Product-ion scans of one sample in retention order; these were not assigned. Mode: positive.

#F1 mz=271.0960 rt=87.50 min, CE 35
204.010,100%
203.088,59%

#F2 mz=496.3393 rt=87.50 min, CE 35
479.489,100%
478.392,28%
185.105,7%
184.004,38%

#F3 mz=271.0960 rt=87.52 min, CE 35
202.988,100%

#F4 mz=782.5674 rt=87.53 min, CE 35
600.690,9%
599.417,8%
521.538,26%
520.378,100%
503.527,28%
502.426,100%
271.148,9%

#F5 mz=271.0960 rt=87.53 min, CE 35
203.993,100%
203.025,50%

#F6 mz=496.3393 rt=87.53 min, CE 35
478.338,100%
184.100,31%

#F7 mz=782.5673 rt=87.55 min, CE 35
708.167,3%
602.532,4%
599.829,3%
599.195,4%
520.414,39%
502.394,100%
433.506,4%

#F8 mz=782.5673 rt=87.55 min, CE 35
600.600,3%
521.481,56%
520.332,98%
503.401,25%
502.377,100%
403.290,6%
321.067,6%
283.355,3%
258.286,3%

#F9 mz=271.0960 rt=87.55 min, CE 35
204.078,100%
202.997,49%

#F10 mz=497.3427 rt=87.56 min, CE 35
479.397,100%
478.342,24%
185.124,8%
183.963,34%

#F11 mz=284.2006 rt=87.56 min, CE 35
266.178,8%
256.190,36%
254.274,4%
214.163,3%
213.199,3%
200.133,15%
199.069,6%
198.097,4%
186.142,11%
185.081,6%
184.097,3%
174.121,3%
172.118,4%
170.032,4%
168.082,6%
158.075,7%
157.037,100%
156.069,36%
129.909,26%
122.000,3%

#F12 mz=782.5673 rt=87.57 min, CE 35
764.523,3%
763.674,5%
599.355,16%
520.400,37%
502.460,100%
439.306,4%
395.237,3%

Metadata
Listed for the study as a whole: Petroselinum crispum, blank sample
Mass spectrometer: LTQ-FT (Thermo Fisher Scientific)
Run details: tissue: shoot; organism: Petroselinum crispum; cultivar: Paramount; treatment: greenhouse grown, 34S labeled
Dataset: LC-MS analysis of parsley
